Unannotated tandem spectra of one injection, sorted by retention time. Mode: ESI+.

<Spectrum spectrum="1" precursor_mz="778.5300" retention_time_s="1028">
<productMz>146.9818 184.0736 465.2379 573.4880 595.4701 719.4622 778.5367</productMz>
<y>55 2 4 31 100 63 37</y>
</Spectrum>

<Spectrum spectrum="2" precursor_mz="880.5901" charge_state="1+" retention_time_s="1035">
<productMz>478.2994 502.4035 556.5076 600.2808 625.3030 820.4481 821.5808 844.5083 862.4545 880.5982</productMz>
<y>54 40 88 44 30 78 100 33 30 60</y>
</Spectrum>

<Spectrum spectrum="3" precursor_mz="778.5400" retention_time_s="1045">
<productMz>146.9819 465.2383 573.4883 595.4705 719.4625 778.5370</productMz>
<y>55 2 32 100 51 26</y>
</Spectrum>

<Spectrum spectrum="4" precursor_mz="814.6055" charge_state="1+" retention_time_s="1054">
<productMz>184.0733 341.3068 502.3289 503.3333 504.3459 505.3438 524.3093 525.3179 629.5432 673.5076</productMz>
<y>100 12 85 41 32 14 13 16 20 12</y>
</Spectrum>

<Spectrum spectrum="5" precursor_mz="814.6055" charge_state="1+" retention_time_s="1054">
<productMz>502.2844 503.4647 627.5429 628.5665 629.5333 673.5658 674.5732 755.5531 756.5284 796.5300</productMz>
<y>9 5 5 6 43 22 6 7 100 4</y>
</Spectrum>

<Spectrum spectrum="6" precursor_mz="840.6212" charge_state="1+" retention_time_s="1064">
<productMz>502.3361 629.7408 655.5783 657.4995 780.5009 781.5115 782.5415 805.6843 808.7744 822.5422</productMz>
<y>13 10 14 17 29 62 100 16 13 52</y>
</Spectrum>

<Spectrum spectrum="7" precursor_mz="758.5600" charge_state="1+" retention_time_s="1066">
<productMz>124.9998 184.0732 185.0769 186.0775</productMz>
<y>3 100 25 10</y>
</Spectrum>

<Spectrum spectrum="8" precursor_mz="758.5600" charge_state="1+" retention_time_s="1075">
<productMz>183.9446 184.9643 185.9874</productMz>
<y>100 27 10</y>
</Spectrum>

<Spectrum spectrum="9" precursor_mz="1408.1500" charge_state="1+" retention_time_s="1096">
<productMz>686.5802 703.6296 704.5640 705.5265 717.5930 718.5796 886.0616 886.7852 887.6305 888.5731</productMz>
<y>3 86 100 21 3 4 7 54 62 18</y>
</Spectrum>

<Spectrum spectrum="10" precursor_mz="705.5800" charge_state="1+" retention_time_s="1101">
<productMz>124.9997 184.0732 185.0768 186.0775</productMz>
<y>4 100 26 12</y>
</Spectrum>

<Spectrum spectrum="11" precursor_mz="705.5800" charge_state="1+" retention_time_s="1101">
<productMz>183.9950 184.9903 186.0134 686.5148 687.6194</productMz>
<y>100 32 12 4 14</y>
</Spectrum>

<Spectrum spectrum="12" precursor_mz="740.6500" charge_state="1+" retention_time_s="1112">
<productMz>184.0117 184.9803 186.0031 599.5172 710.7113 711.6253 722.5822</productMz>
<y>100 26 9 2 7 2 15</y>
</Spectrum>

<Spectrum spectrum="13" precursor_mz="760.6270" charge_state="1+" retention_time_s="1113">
<productMz>146.9819 184.0735 185.0771 537.5708 555.5818 577.5629 701.5564 760.6306</productMz>
<y>12 12 3 3 2 100 40 3</y>
</Spectrum>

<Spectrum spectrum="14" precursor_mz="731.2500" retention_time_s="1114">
<productMz>125.1535 184.0733 185.0768 186.0786 237.0794 238.0098 238.0798 311.0978 312.0999 407.1787</productMz>
<y>2 100 14 3 86 3 42 5 6 3</y>
</Spectrum>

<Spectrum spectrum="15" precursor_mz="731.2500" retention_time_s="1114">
<productMz>183.9781 184.9858 186.0866 236.9945 237.9572 681.1517 682.0406 712.5204 713.4788</productMz>
<y>58 13 3 10 5 10 100 7 4</y>
</Spectrum>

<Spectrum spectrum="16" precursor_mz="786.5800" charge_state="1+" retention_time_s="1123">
<productMz>124.9998 184.0732 185.0769 186.0776 187.0813 645.4855</productMz>
<y>5 100 39 40 8 3</y>
</Spectrum>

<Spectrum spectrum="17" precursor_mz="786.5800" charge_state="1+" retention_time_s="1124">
<productMz>184.0215 185.0380 186.0377 187.0285 645.4455 743.3898</productMz>
<y>100 44 42 7 11 12</y>
</Spectrum>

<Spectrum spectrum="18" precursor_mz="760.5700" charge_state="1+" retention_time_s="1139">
<productMz>184.0409 185.0247 186.0187</productMz>
<y>100 26 10</y>
</Spectrum>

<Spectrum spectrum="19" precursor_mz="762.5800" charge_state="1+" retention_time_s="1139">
<productMz>124.9997 184.0732 185.0769 186.0776 187.0813</productMz>
<y>4 100 43 47 10</y>
</Spectrum>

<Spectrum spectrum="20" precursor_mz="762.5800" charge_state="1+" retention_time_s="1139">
<productMz>183.9822 184.9980 185.9775 187.0908 505.3045</productMz>
<y>100 65 73 15 2</y>
</Spectrum>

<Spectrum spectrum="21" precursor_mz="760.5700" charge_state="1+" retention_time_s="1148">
<productMz>184.0042 184.9762 185.9890</productMz>
<y>100 29 10</y>
</Spectrum>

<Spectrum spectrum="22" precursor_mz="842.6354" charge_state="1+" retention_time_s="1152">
<productMz>146.9818 184.0733 460.5561 473.5016 481.2151 535.7045 637.5137 659.5010 783.4957 831.6086</productMz>
<y>26 100 4 4 4 4 13 68 8 4</y>
</Spectrum>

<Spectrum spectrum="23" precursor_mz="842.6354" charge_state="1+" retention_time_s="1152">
<productMz>183.9727 657.6489 659.4189 782.5480 783.4291 784.5011</productMz>
<y>3 5 20 3 100 87</y>
</Spectrum>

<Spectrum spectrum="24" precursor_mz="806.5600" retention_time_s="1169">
<productMz>146.9819 184.0735 491.2547 601.5201 623.5020 747.4943 806.5679</productMz>
<y>49 3 4 29 100 50 27</y>
</Spectrum>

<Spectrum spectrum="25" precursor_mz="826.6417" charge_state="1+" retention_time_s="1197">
<productMz>184.0231 343.3109 462.2642 464.4845 545.3776 766.5353 767.5051 768.6116 790.5554 808.7117</productMz>
<y>46 17 32 21 14 34 100 61 22 25</y>
</Spectrum>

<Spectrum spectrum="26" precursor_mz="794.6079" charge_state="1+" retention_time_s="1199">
<productMz>184.0276 611.4902 735.4333</productMz>
<y>95 21 100</y>
</Spectrum>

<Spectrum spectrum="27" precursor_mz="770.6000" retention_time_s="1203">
<productMz>183.9828 184.9923 186.0074</productMz>
<y>100 27 11</y>
</Spectrum>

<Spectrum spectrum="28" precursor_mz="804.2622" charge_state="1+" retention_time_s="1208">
<productMz>236.9799 311.0254 532.9892 754.2756 755.0958</productMz>
<y>24 3 4 11 100</y>
</Spectrum>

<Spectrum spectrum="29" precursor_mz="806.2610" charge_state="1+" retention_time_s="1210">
<productMz>146.9817 163.0605 184.0733 223.0639 237.0794 238.0798 239.0759 311.0980 313.0949 623.5004</productMz>
<y>2 3 6 3 100 27 26 6 3 4</y>
</Spectrum>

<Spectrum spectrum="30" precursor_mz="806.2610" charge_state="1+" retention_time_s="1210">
<productMz>237.0406 238.0548 239.0127 535.0594 623.4647 747.4005 756.2653 757.1182</productMz>
<y>13 4 5 2 3 11 12 100</y>
</Spectrum>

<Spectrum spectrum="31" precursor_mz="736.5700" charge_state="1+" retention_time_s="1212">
<productMz>124.9998 184.0732 185.0768 186.0776</productMz>
<y>3 100 25 11</y>
</Spectrum>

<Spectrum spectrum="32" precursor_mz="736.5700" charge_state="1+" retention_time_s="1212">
<productMz>183.9929 184.9954 186.0011</productMz>
<y>100 31 11</y>
</Spectrum>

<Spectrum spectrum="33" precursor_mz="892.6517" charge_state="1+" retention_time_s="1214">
<productMz>490.3322 550.4431 756.5084 808.5963 833.4526 834.4531 874.6682 875.4050</productMz>
<y>5 3 19 2 10 100 6 2</y>
</Spectrum>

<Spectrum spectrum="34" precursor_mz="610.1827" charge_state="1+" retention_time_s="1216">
<productMz>149.0449 221.0845 239.0953 266.9991 281.0514 285.0099 299.0619 355.0703 400.9847 415.0373</productMz>
<y>14 32 9 12 20 20 12 100 16 11</y>
</Spectrum>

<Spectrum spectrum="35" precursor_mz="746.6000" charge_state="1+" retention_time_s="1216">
<productMz>183.9625 184.9540 185.9381 386.2429 481.1885 605.3826 623.3998 703.3743</productMz>
<y>100 24 9 3 2 9 5 52</y>
</Spectrum>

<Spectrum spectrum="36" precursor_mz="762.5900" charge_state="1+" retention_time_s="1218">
<productMz>184.0119 185.0207 186.0280</productMz>
<y>100 28 10</y>
</Spectrum>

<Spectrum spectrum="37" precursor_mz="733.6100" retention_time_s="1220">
<productMz>183.9824 184.9747 186.0784 715.5616</productMz>
<y>100 28 9 17</y>
</Spectrum>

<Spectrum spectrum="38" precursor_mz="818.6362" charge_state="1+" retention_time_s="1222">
<productMz>184.0483 478.2927 504.3516 676.6465 758.5145 759.5172 760.5571 800.7515</productMz>
<y>19 3 3 4 2 27 100 2</y>
</Spectrum>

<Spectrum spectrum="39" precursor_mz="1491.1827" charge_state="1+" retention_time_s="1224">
<productMz>713.5245 731.4861 745.6204 760.4919 774.4951 943.5334</productMz>
<y>3 57 2 86 8 100</y>
</Spectrum>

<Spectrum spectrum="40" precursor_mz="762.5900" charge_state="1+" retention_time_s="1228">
<productMz>184.0427 185.0381 186.1335</productMz>
<y>100 31 11</y>
</Spectrum>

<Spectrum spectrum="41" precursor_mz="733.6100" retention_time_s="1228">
<productMz>124.9999 184.0732 185.0769 186.0776</productMz>
<y>3 100 25 12</y>
</Spectrum>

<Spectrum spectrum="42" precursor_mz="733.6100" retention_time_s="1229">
<productMz>184.0345 185.0100 186.0102 715.5342</productMz>
<y>100 31 11 18</y>
</Spectrum>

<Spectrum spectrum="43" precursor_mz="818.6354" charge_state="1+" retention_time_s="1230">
<productMz>184.0137 552.2805 633.6115 677.4986 759.4926 760.5038 789.6568</productMz>
<y>19 2 4 4 14 100 3</y>
</Spectrum>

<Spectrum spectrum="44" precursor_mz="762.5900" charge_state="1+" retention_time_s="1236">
<productMz>184.0321 185.0204 186.0446 378.2648</productMz>
<y>100 28 10 4</y>
</Spectrum>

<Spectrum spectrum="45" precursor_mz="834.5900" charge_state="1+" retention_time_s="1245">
<productMz>146.9818 147.9852 184.0732 342.3077 629.5419 649.5166 650.5198 651.5237 775.5165 834.5886</productMz>
<y>50 4 47 4 18 10 30 100 24 7</y>
</Spectrum>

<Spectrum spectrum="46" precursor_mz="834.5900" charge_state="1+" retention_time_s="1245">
<productMz>184.0225 650.5211 651.4995 773.6641 774.6711 775.4758</productMz>
<y>2 6 17 2 36 100</y>
</Spectrum>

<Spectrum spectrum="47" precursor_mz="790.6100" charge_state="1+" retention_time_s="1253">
<productMz>124.9999 184.0734 185.0771 186.0778 187.0813</productMz>
<y>4 100 40 38 8</y>
</Spectrum>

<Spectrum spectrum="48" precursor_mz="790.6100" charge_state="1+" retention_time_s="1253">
<productMz>183.9803 184.9875 185.9798 186.9715</productMz>
<y>100 50 47 11</y>
</Spectrum>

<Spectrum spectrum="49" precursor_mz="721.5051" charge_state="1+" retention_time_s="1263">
<productMz>183.9821 250.1652 276.2684 280.2396 281.2471 454.2711 580.4089 596.5488 597.2955 703.3326</productMz>
<y>100 17 26 42 19 28 48 49 55 61</y>
</Spectrum>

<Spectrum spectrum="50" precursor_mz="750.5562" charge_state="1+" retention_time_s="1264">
<productMz>146.9818 184.0733 185.0763 361.2742 364.2612 387.2888 603.5347 604.5414 625.5170 626.5190</productMz>
<y>100 53 8 9 7 20 7 28 10 38</y>
</Spectrum>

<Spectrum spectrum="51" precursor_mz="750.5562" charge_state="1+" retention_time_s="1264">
<productMz>184.1029 364.2324 387.3088 390.3336 392.2524 609.3792 625.4915 626.4807 663.4294 732.5524</productMz>
<y>6 18 7 18 10 4 88 100 10 6</y>
</Spectrum>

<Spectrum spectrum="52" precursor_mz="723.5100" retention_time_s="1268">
<productMz>184.0804 598.5734 599.4971 625.6087 663.5489 664.4559 679.5032 680.4997 705.5739 706.5516</productMz>
<y>13 15 100 27 31 70 15 12 18 33</y>
</Spectrum>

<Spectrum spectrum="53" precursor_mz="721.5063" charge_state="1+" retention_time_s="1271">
<productMz>124.9996 184.0734 185.0771 186.0777</productMz>
<y>3 100 24 17</y>
</Spectrum>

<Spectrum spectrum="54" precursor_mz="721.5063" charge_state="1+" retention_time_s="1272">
<productMz>183.9799 184.9820 186.0950 478.6788 480.4102 575.4603 596.5013 597.6155 661.5339 703.6682</productMz>
<y>100 36 21 4 11 6 4 9 4 2</y>
</Spectrum>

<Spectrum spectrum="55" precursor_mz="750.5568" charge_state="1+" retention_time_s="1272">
<productMz>184.0395 185.0117 364.2990 390.3344 392.3141 609.5239 625.5768 626.4907 707.5505 732.4684</productMz>
<y>61 16 20 54 25 16 23 100 41 17</y>
</Spectrum>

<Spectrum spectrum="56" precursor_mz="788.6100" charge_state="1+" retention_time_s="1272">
<productMz>124.9997 184.0733 185.0769 186.0776</productMz>
<y>3 100 21 7</y>
</Spectrum>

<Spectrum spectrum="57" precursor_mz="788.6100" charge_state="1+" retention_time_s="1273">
<productMz>183.9738 184.9624 185.9770 504.1774</productMz>
<y>100 22 6 5</y>
</Spectrum>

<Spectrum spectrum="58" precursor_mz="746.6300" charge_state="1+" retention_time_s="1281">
<productMz>183.9438 184.9436 185.9813 603.4451 604.4756 605.4266 728.4556</productMz>
<y>100 17 3 3 6 45 12</y>
</Spectrum>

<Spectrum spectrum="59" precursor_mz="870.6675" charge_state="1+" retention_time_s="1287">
<productMz>810.7945 811.5635 812.5302 834.6252 851.7095 852.7032</productMz>
<y>6 17 100 3 2 3</y>
</Spectrum>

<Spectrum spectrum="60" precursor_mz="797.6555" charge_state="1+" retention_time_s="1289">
<productMz>183.9583 184.9137 197.9769 737.4661 738.4609 755.3359 779.5626</productMz>
<y>100 5 8 8 9 3 17</y>
</Spectrum>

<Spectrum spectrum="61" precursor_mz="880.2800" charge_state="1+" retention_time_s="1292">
<productMz>163.0604 207.0690 223.0638 237.0794 238.0800 239.0759 311.0982 312.0996 313.0955</productMz>
<y>5 2 5 100 25 20 6 2 2</y>
</Spectrum>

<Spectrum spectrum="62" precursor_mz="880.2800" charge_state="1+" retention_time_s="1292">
<productMz>237.0352 238.0288 239.0096 311.0347 609.1128 830.1810 831.1331</productMz>
<y>14 5 4 2 4 17 100</y>
</Spectrum>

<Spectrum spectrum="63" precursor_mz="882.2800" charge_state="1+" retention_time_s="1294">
<productMz>163.0603 207.0691 223.0637 237.0795 238.0802 239.0760 240.0769 241.0728 311.0982 313.0956</productMz>
<y>6 3 4 100 43 56 9 4 4 5</y>
</Spectrum>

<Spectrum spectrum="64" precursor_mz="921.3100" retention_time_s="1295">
<productMz>321.2952 362.3925 491.7789 617.3708 835.6428 836.6198 860.6290 861.6175 903.0638 903.9306</productMz>
<y>4 6 7 5 100 59 6 13 5 4</y>
</Spectrum>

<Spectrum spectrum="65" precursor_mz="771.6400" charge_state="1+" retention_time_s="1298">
<productMz>183.9651 184.9471 629.6087 630.4536 711.4349 753.5385</productMz>
<y>58 2 10 100 6 7</y>
</Spectrum>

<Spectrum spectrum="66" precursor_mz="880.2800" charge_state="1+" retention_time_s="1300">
<productMz>163.0604 207.0684 223.0637 237.0794 238.0802 239.0760 311.0991</productMz>
<y>4 2 4 100 25 25 4</y>
</Spectrum>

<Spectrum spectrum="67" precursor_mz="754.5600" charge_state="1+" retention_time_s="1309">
<productMz>295.2865 361.2419 362.2307 363.2338 392.2613 393.2311 394.2236 613.4813 735.5599 736.4904</productMz>
<y>3 15 28 15 67 100 54 4 5 27</y>
</Spectrum>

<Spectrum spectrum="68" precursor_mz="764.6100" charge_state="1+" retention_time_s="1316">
<productMz>183.9789 184.9875 185.9857</productMz>
<y>100 30 10</y>
</Spectrum>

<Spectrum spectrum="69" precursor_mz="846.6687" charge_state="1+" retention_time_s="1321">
<productMz>184.0906 661.6395 787.5859 788.5900 816.4421 828.7429</productMz>
<y>6 11 13 100 4 3</y>
</Spectrum>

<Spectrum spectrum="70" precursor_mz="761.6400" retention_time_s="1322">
<productMz>184.0689 185.0328 186.0629 742.6197 743.6072</productMz>
<y>100 31 12 2 19</y>
</Spectrum>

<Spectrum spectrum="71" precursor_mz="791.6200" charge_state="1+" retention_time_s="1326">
<productMz>124.9998 184.0733 185.0770 186.0777 187.0815</productMz>
<y>4 100 30 19 2</y>
</Spectrum>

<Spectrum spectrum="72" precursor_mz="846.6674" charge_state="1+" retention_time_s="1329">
<productMz>184.1507 661.6556 663.5782 781.7106 786.6086 787.6038 788.5713 816.4149 833.7538</productMz>
<y>2 22 2 3 2 28 100 12 4</y>
</Spectrum>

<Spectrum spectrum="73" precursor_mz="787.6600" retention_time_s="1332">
<productMz>184.0226 185.0082 186.0217 769.5659</productMz>
<y>100 20 7 19</y>
</Spectrum>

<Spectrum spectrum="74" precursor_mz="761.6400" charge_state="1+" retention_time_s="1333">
<productMz>184.0237 185.0355 186.1617 637.5944 742.9651 743.6363</productMz>
<y>100 32 10 2 2 20</y>
</Spectrum>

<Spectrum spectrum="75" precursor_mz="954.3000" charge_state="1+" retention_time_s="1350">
<productMz>163.0604 207.0686 223.0638 237.0794 238.0799 239.0759 311.0976 313.0958</productMz>
<y>4 3 6 100 23 18 5 2</y>
</Spectrum>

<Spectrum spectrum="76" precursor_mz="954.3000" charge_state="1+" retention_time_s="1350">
<productMz>237.0108 238.0483 239.0942 609.0735 682.0630 683.1595 904.2699 905.1456</productMz>
<y>13 4 3 2 2 6 18 100</y>
</Spectrum>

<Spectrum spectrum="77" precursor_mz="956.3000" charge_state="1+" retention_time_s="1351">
<productMz>163.0606 223.0640 237.0795 238.0801 239.0760 240.0773 241.0727 311.0983 312.0995 313.0963</productMz>
<y>5 4 100 41 48 8 3 5 3 3</y>
</Spectrum>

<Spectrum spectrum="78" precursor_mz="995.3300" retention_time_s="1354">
<productMz>633.3233 742.7014 808.5670 828.4806 832.5505 852.5685 861.4756 954.1631 977.9305 990.2127</productMz>
<y>29 44 73 31 36 100 64 49 44 72</y>
</Spectrum>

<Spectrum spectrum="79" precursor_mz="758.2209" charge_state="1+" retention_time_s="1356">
<productMz>147.0658 149.0450 221.0846 225.0431 281.0514 299.0619 341.0179 355.0703 359.0289 415.0372</productMz>
<y>20 57 46 28 100 63 71 46 49 56</y>
</Spectrum>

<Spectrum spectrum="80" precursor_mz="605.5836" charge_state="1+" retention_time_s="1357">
<productMz>299.1863 300.2108 345.2726 346.2670 569.6074 570.4766 588.4263 589.0676</productMz>
<y>77 4 4 73 8 91 100 3</y>
</Spectrum>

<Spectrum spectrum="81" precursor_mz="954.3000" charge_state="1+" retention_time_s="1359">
<productMz>163.0605 207.0685 223.0636 237.0794 238.0801 239.0758 311.0981</productMz>
<y>4 3 5 100 23 17 5</y>
</Spectrum>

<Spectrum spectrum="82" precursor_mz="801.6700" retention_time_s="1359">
<productMz>184.0318 185.0429 186.1350 782.8635 783.6443</productMz>
<y>100 25 8 8 19</y>
</Spectrum>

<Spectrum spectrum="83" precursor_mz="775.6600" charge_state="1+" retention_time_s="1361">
<productMz>184.0189 185.0218 185.9937 650.5032 651.5584 756.6472 757.5970</productMz>
<y>100 29 10 4 5 5 20</y>
</Spectrum>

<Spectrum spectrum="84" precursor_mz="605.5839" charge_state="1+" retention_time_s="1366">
<productMz>299.2564 300.3073 345.3808 346.3187 545.5073 569.6017 570.5024 586.8799 587.5565 588.5096</productMz>
<y>82 4 5 62 5 7 91 4 20 100</y>
</Spectrum>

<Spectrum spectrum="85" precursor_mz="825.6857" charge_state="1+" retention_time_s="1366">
<productMz>184.0206 642.5386 765.5185 766.5109 796.2864 807.6234</productMz>
<y>100 3 4 23 3 24</y>
</Spectrum>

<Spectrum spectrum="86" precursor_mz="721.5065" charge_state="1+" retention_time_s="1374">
<productMz>155.0242 174.8855 184.0742 254.8234 324.7661 419.3048 563.6926 606.2455 618.3384 640.5202</productMz>
<y>21 20 100 19 21 23 21 21 20 19</y>
</Spectrum>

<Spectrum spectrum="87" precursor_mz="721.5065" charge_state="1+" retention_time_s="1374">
<productMz>183.9792 353.1215 591.5366 597.4938 661.2973 685.4662 686.6224 702.6392 703.5678 704.5378</productMz>
<y>14 12 21 24 100 19 16 26 89 56</y>
</Spectrum>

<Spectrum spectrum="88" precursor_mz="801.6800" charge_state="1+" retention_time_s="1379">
<productMz>184.0457 185.0448 186.0399 782.6884 783.6627</productMz>
<y>100 17 4 7 16</y>
</Spectrum>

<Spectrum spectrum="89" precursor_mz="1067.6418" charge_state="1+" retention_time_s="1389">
<productMz>787.3331 843.3941 899.4569 955.5193 1011.5820</productMz>
<y>12 64 87 100 23</y>
</Spectrum>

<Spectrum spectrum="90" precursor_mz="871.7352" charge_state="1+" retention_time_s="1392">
<productMz>268.0867 633.4450 688.4178 689.4815 787.5811 812.0019 812.8260 813.7263 835.7902 853.6762</productMz>
<y>24 27 100 31 31 46 44 85 23 78</y>
</Spectrum>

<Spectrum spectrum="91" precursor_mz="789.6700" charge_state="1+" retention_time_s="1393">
<productMz>183.9776 184.9843 185.9546 770.6060 771.5582</productMz>
<y>100 24 6 7 18</y>
</Spectrum>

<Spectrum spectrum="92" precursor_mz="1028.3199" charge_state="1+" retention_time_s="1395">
<productMz>163.0614 207.0681 223.0631 225.0415 237.0793 238.0798 239.0756 311.0971 355.0709</productMz>
<y>4 3 7 2 100 21 15 5 2</y>
</Spectrum>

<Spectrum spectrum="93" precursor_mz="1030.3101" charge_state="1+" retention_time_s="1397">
<productMz>163.0613 207.0691 223.0634 237.0793 238.0795 239.0760 240.0763 311.0968 312.0993 313.0934</productMz>
<y>5 4 6 100 46 48 8 6 3 4</y>
</Spectrum>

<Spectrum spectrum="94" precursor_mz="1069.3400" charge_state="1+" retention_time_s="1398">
<productMz>900.3060 956.5239 957.5042 1011.6122 1012.6214 1013.5452 1015.3794 1050.9957</productMz>
<y>4 11 14 2 47 100 2 5</y>
</Spectrum>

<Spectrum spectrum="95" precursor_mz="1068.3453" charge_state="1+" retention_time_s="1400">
<productMz>955.6134 956.6078 1011.6295 1012.5351</productMz>
<y>7 25 31 100</y>
</Spectrum>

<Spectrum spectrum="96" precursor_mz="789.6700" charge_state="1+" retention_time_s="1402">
<productMz>184.0221 185.0271 186.0148 770.6572 771.6105</productMz>
<y>100 23 8 4 19</y>
</Spectrum>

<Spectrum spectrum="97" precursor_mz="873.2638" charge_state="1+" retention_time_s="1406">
<productMz>309.2306 689.5518 690.6636 813.6975 814.5694 826.6646 835.5172 843.5732 854.6071 855.8003</productMz>
<y>17 17 17 100 47 12 29 84 35 25</y>
</Spectrum>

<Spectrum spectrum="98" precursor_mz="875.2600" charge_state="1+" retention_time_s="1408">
<productMz>184.0483 692.5353 815.5503 816.4898 832.5698 835.5904 836.6194 844.8576 856.8284 857.8807</productMz>
<y>10 25 100 50 10 85 26 22 17 12</y>
</Spectrum>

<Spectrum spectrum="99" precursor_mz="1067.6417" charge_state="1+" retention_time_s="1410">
<productMz>843.3957 899.4575 900.4594 955.5198 956.5214 1011.5825</productMz>
<y>4 23 3 100 15 11</y>
</Spectrum>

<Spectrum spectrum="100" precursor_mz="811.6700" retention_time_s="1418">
<productMz>146.9818 184.0733 606.6188 627.5878 628.6002 751.5783 752.5923 811.6667</productMz>
<y>10 9 3 4 58 5 100 26</y>
</Spectrum>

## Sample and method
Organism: Homo sapiens
Acquired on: LTQ Velos ETD
Study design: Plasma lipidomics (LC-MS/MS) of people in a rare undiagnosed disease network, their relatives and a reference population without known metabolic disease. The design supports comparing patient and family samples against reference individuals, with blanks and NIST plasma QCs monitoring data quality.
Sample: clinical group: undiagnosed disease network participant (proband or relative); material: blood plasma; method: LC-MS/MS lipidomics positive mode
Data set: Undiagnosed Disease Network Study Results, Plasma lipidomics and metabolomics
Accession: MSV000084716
